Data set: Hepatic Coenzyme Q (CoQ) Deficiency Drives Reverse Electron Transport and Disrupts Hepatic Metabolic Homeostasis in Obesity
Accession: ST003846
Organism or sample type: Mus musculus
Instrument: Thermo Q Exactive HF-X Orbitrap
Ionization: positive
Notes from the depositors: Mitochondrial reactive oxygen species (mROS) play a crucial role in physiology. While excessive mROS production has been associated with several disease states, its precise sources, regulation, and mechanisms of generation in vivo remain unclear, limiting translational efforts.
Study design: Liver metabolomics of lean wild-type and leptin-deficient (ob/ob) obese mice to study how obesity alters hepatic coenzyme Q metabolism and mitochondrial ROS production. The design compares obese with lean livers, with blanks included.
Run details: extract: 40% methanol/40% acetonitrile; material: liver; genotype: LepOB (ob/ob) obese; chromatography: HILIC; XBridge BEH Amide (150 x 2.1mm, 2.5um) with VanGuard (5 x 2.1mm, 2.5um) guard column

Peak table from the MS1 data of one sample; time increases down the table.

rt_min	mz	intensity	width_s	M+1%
5.94	316.843	1.6e4	8	-
5.96	252.919	1.1e5	12	-
5.96	114.032	8.8e4	6	-
5.96	258.936	8.8e4	7	-
5.96	214.963	8.1e4	13	-
5.96	298.814	8.1e4	10	-
5.96	156.042	7.8e4	10	-
5.96	351.099	6.9e4	12	21
5.96	302.945	6.9e4	9	-
5.96	340.882	6.3e4	12	-
5.96	281.090	4.8e4	10	-
5.96	122.965	4.4e4	13	-
5.96	416.868	4.3e4	7	-
5.96	442.962	4.3e4	16	-
5.96	334.865	4.1e4	12	-
5.96	237.979	4.1e4	12	-
5.96	258.879	3.7e4	4	-
5.96	452.919	3.6e4	9	-
5.96	314.787	3.3e4	9	-
5.96	232.842	3.0e4	5	-
5.96	480.927	2.4e4	8	-
5.96	396.791	2.1e4	8	-
5.96	231.099	1.9e4	6	-
5.98	284.972	1.4e5	8	-
5.98	334.922	1.2e5	13	-
5.98	282.840	8.0e4	5	-
5.98	354.941	6.3e4	12	-
5.98	318.891	5.3e4	5	-
5.98	236.888	5.3e4	11	-
5.98	138.993	5.2e4	5	-
5.98	458.936	4.6e4	12	-
5.98	144.102	4.0e4	5	-
5.98	400.894	3.4e4	7	-
5.98	292.854	3.1e4	10	-
5.98	382.949	3.0e4	7	-
5.98	201.933	2.9e4	12	-
5.98	140.991	2.5e4	8	-
5.98	282.897	2.5e4	5	-
5.98	320.944	2.3e4	7	-
5.98	204.968	2.0e4	17	-
5.98	80.955	1.5e4	7	-
6.01	267.968	1.5e5	4	-
6.01	269.966	1.4e5	4	-
6.01	360.958	1.3e5	11	-
6.01	90.056	8.3e4	7	-
6.01	236.945	8.3e4	12	-
6.01	151.144	7.7e4	5	-
6.01	276.880	4.6e4	8	-
6.01	200.894	4.5e4	8	-
6.01	154.942	4.1e4	11	-
6.01	307.028	4.0e4	7	-
6.01	242.962	3.6e4	11	-
6.01	234.870	3.5e4	8	-
6.01	436.945	2.7e4	12	-
6.01	194.877	1.6e4	7	-
6.01	96.081	1.5e4	17	-
6.01	187.945	1.3e4	17	-
6.03	318.948	9.1e4	12	-
6.03	266.866	5.8e4	10	-
6.03	220.914	5.2e4	14	-
6.03	146.926	4.4e4	14	-
6.03	98.058	4.2e4	7	-
6.03	302.917	3.5e4	18	-
6.03	300.841	2.6e4	8	-
6.03	312.931	2.6e4	14	-
6.03	195.018	2.5e4	18	-
6.03	342.852	2.4e4	8	-
6.03	394.934	2.4e4	12	-
6.03	253.239	2.0e4	17	-
6.03	112.932	1.8e4	7	-
6.03	306.858	1.8e4	7	-
6.03	378.903	1.7e4	10	-
6.03	297.926	1.7e4	7	-
6.03	358.883	1.4e4	7	-
6.03	308.934	1.4e4	7	-
6.05	116.986	9.2e4	21	-
6.05	142.035	8.2e4	21	-
6.05	146.081	7.0e4	7	-
6.05	176.128	3.0e4	5	-
6.05	178.903	2.5e4	15	-
6.05	122.970	1.6e4	15	-
6.05	125.108	1.4e4	17	-
6.07	260.906	6.7e4	14	-
6.07	184.920	4.4e4	17	-
6.07	162.006	3.5e4	22	-
6.07	102.969	2.4e4	19	-
6.07	139.123	2.4e4	17	-
6.07	140.032	2.4e4	17	-
6.07	145.014	2.1e4	15	-
6.07	123.092	1.7e4	15	-
6.07	196.145	1.5e4	18	-
6.07	202.994	1.5e4	15	-
6.10	250.892	5.8e4	17	-
6.10	218.896	5.5e4	15	-
6.10	274.975	4.4e4	18	-
6.10	176.983	3.7e4	22	-
6.10	326.878	2.9e4	14	-
6.10	384.920	2.1e4	14	-
6.10	177.981	2.1e4	17	-
6.10	342.909	2.0e4	15	-
